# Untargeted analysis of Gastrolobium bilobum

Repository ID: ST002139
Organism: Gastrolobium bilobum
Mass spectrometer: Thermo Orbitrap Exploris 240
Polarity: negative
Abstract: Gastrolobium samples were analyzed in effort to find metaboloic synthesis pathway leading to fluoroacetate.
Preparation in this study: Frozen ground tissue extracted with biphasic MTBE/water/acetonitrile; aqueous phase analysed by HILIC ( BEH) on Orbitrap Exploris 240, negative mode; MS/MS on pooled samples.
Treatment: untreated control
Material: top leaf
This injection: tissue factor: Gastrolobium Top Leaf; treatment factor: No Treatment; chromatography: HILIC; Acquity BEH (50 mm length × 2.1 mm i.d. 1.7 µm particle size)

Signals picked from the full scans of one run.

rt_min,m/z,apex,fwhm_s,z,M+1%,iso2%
0.35,377.1066,1.0e5,1,-,-,-
0.35,449.1453,9.8e4,1,-,-,-
0.35,374.0495,5.8e4,3,-,-,-
0.35,244.0439,5.8e4,2,-,-,-
0.35,363.9731,5.5e4,5,-,-,-
0.35,389.1243,1.9e5,2,1,22,-
0.35,97.0659,1.7e5,1,-,-,-
0.35,340.1184,1.7e5,2,-,-,-
0.35,319.0282,1.6e5,2,-,-,-
0.35,101.0244,9.7e4,1,-,-,-
0.35,241.9888,8.9e4,1,-,-,-
0.35,137.0245,7.1e4,3,-,-,-
0.35,452.1200,7.0e4,2,-,-,-
0.35,268.0311,2.4e5,2,-,-,-
0.35,241.0121,9.2e4,3,-,-,-
0.35,405.1686,6.7e4,3,-,-,-
0.35,140.9516,5.3e4,2,-,-,-
0.36,510.0890,3.7e5,3,1,25,8
0.36,415.1975,2.5e5,2,1,20,-
0.36,242.0282,1.2e5,2,-,-,-
0.36,308.0922,9.5e4,2,-,-,-
0.36,297.1530,9.2e4,3,-,-,-
0.36,432.1872,3.5e5,2,1,22,-
0.36,362.0730,2.7e5,1,-,-,-
0.36,314.0130,1.8e5,4,-,-,-
0.36,136.8631,1.1e5,5,-,-,-
0.36,561.0865,6.8e4,2,-,-,-
0.36,228.9941,4.6e5,11,1,8,-
0.36,483.1849,6.2e4,2,-,-,-
0.36,100.9336,6.1e5,2,-,-,-
0.36,336.9989,6.4e4,3,-,-,-
0.37,197.9632,1.4e5,4,-,-,-
0.37,143.0349,8.4e4,1,-,-,-
0.37,299.0772,7.5e4,2,-,-,-
0.37,258.9159,1.5e5,8,-,-,-
0.37,188.8614,5.9e4,3,-,-,-
0.37,99.0451,5.7e4,1,-,-,-
0.37,235.9971,5.5e4,5,-,-,-
0.37,115.0037,7.0e5,2,-,-,-
0.37,71.0139,2.2e5,2,-,-,-
0.37,129.9364,1.1e5,5,-,-,-
0.37,129.9758,1.0e5,7,-,-,-
0.37,167.9317,9.0e4,2,-,-,-
0.37,303.0837,5.5e4,1,-,-,-
0.38,485.2007,1.5e5,2,1,21,-
0.38,320.0735,1.4e5,1,-,-,-
0.38,147.0299,1.2e5,2,-,-,-
0.38,217.0652,8.4e4,2,-,-,-
0.38,141.8681,8.1e4,2,-,-,-
0.38,165.0226,7.4e4,8,-,-,-
0.38,257.0781,6.3e4,1,-,-,-
0.38,319.0586,2.9e5,1,-,-,-
0.38,82.9541,2.3e5,2,-,-,-
0.38,407.1841,1.4e5,1,1,35,-
0.38,101.0608,9.2e4,2,-,-,-
0.38,311.0197,8.6e4,2,-,-,-
0.38,439.1609,6.8e4,1,-,-,-
0.38,244.9757,6.6e4,2,-,-,-
0.38,502.1569,5.8e4,2,-,-,-
0.38,431.1923,4.6e5,2,-,-,-
0.38,261.0228,3.0e5,2,1,11,-
0.38,321.0561,9.1e4,1,-,-,-
0.38,499.1797,8.6e4,2,-,-,-
0.38,283.0824,7.4e4,1,-,-,-
0.38,185.0036,6.6e4,1,-,-,-
0.38,157.8719,5.7e4,5,-,-,-
0.38,448.1825,6.8e5,2,1,23,-
0.38,193.0354,4.0e5,2,-,-,-
0.38,397.0752,3.0e5,1,1,15,-
0.38,421.1640,1.0e5,2,-,-,-
0.38,230.0282,6.5e4,3,-,-,-
0.39,183.0065,1.6e5,2,-,-,-
0.39,210.0255,2.6e5,4,-,-,-
0.39,215.0925,1.1e5,2,-,-,-
0.39,171.0663,6.1e4,3,-,-,-
0.39,132.8679,3.2e5,5,-,-,-
0.39,129.0193,1.9e5,2,-,-,-
0.39,185.8656,1.3e5,3,-,-,-
0.39,236.0412,1.3e5,2,-,-,-
0.39,175.9812,9.6e4,3,-,-,-
0.39,403.1611,9.5e4,1,-,-,-
0.39,307.1036,8.7e4,1,-,-,-
0.39,141.8680,8.3e4,1,-,-,-
0.39,169.8341,6.5e4,2,-,-,-
0.39,167.8367,6.3e4,2,-,-,-
0.39,143.8652,5.8e4,2,-,-,-
0.39,103.0400,5.3e4,1,-,-,-
0.39,199.9813,5.2e4,3,-,-,-
0.40,420.1512,3.1e5,2,1,16,-
0.40,187.0612,1.2e5,3,-,-,-
0.40,275.9060,7.8e4,3,-,-,-
0.40,170.8842,6.5e4,2,-,-,-
0.40,210.8673,6.2e4,1,-,-,-
0.40,207.9186,3.4e5,5,-,-,-
0.40,319.1664,1.8e5,2,1,20,-
0.40,366.8571,7.6e4,1,-,-,-
0.40,355.0757,7.6e4,1,-,-,-
0.40,265.8772,5.6e4,1,-,-,-
0.40,255.8222,4.8e5,1,-,-,-
0.40,257.8192,4.3e5,1,-,-,-
0.40,168.8871,2.1e5,1,-,-,-
0.40,213.8835,1.9e5,1,-,-,-
0.40,197.8079,1.7e5,1,-,-,-
0.40,259.8160,1.4e5,1,-,-,-
0.40,299.8663,1.4e5,1,-,-,-
0.40,188.8947,9.9e4,1,-,-,-
0.40,194.8558,8.4e4,1,-,-,-
0.40,199.8050,7.1e4,1,-,-,-
0.40,173.0455,5.5e4,1,-,-,-
0.41,224.9088,5.7e5,9,-,-,-
0.41,212.8847,4.6e5,1,-,-,-
0.41,186.8977,3.4e5,1,-,-,-
0.41,179.0350,1.8e5,3,-,-,-
0.41,261.8925,1.8e5,1,-,-,-
0.41,263.8903,1.5e5,2,-,-,-
0.41,342.9503,9.4e4,2,-,-,-
0.41,196.8532,8.1e4,1,-,-,-
0.41,249.1530,8.0e4,1,-,-,-
0.41,405.0727,5.6e4,1,-,-,-
0.41,93.0079,4.5e5,15,-,-,-
0.41,224.8270,2.0e5,1,-,-,-
0.41,222.8299,1.9e5,1,-,-,-
0.41,282.8411,1.7e5,1,-,-,-
0.41,292.8962,1.5e5,1,-,-,-
0.41,297.8693,1.3e5,1,-,-,-
0.41,226.8241,8.4e4,1,-,-,-
0.41,383.8475,7.0e4,1,-,-,-
0.41,229.9009,6.4e4,1,-,-,-
0.41,163.0401,6.0e5,2,1,12,-
0.41,284.8381,1.2e5,1,-,-,-
0.41,184.0323,9.0e4,7,-,-,-
0.41,60.4747,8.0e4,2,-,-,-
0.41,315.1087,5.8e4,1,-,-,-
0.41,382.1621,5.4e5,1,1,16,-
0.41,224.8714,1.1e5,1,-,-,-
0.41,225.8701,7.7e4,1,-,-,-
0.41,411.1192,7.1e4,1,-,-,-
0.42,231.0372,4.3e5,1,-,-,-
0.42,168.0414,3.6e5,1,-,-,-
0.42,251.8458,3.2e5,1,-,-,-
0.42,326.0729,1.7e5,1,-,-,-
0.42,385.8478,1.2e5,7,-,-,-
0.42,232.8585,9.1e4,4,-,-,-
0.42,319.8885,7.8e4,1,-,-,-
0.42,262.9656,6.3e4,1,-,-,-
0.42,363.1198,5.8e4,1,-,-,-
0.42,249.8488,4.2e5,1,-,-,-
0.42,103.9207,1.8e5,2,-,-,-
0.42,332.8953,1.7e5,7,-,-,-
0.42,174.0408,9.1e4,3,-,-,-
0.42,452.0946,8.5e4,1,-,-,-
0.42,163.9288,7.8e4,2,-,-,-
0.42,278.8649,2.1e5,5,-,-,-
0.42,426.1154,1.5e5,2,-,-,-
0.42,357.9380,1.5e5,2,-,-,-
0.42,146.9689,9.6e4,2,-,-,-
0.42,211.9213,9.4e4,6,-,-,-
0.42,352.9923,9.1e4,1,-,-,-
0.42,203.0757,6.9e4,1,-,-,-
0.42,250.0567,6.8e4,2,-,-,-
0.42,276.8679,6.9e5,4,-,-,-
0.42,341.9428,5.1e5,2,-,-,-
0.42,249.8920,4.7e5,7,-,-,-
0.42,161.0819,2.8e5,2,-,-,-
0.42,316.7391,7.8e4,2,-,-,-
0.42,191.0197,7.8e4,3,-,-,-
0.42,337.9487,7.4e4,1,-,-,-
0.42,339.9845,1.6e5,1,-,-,-
0.42,233.8783,1.5e5,4,-,-,-
0.42,332.0984,1.0e5,1,-,-,-
0.42,290.0701,9.8e4,2,-,-,-
0.42,166.0225,7.7e4,1,-,-,-
0.42,348.8691,7.2e4,2,-,-,-
0.42,231.8831,7.1e4,1,-,-,-
0.43,193.9107,2.4e5,5,-,-,-
0.43,244.9037,1.1e5,5,-,-,-
0.43,60.4751,1.1e5,2,-,-,-
0.43,360.9158,9.2e4,2,-,-,-
0.43,283.9023,9.1e4,2,-,-,-
0.43,66.0098,8.8e4,1,-,-,-
0.43,63.9926,6.4e5,6,-,-,-
0.43,62.9854,3.7e5,6,-,-,-
0.43,316.9206,1.6e5,6,-,-,-
0.43,236.8302,1.0e5,2,-,-,-
0.43,267.9098,7.7e4,1,-,-,-
0.43,165.0193,5.9e5,2,-,-,-
0.43,186.9059,2.7e5,6,-,-,-
0.43,408.1509,1.1e5,2,-,-,-
0.43,246.9272,1.1e5,2,-,-,-
0.43,252.9159,8.9e4,1,-,-,-
0.43,260.8974,2.9e5,5,-,-,-
0.43,269.9064,2.4e5,6,-,-,-
0.43,220.9269,9.1e4,2,-,-,-
0.43,284.9009,8.1e4,4,-,-,-
0.44,259.8777,4.0e5,6,-,-,-
0.44,323.9533,1.3e5,3,-,-,-
0.44,438.2346,1.1e5,2,-,-,-
0.44,351.8609,8.9e4,1,-,-,-
0.44,273.8835,4.2e5,6,-,-,-
0.44,247.8993,1.7e5,6,-,-,-
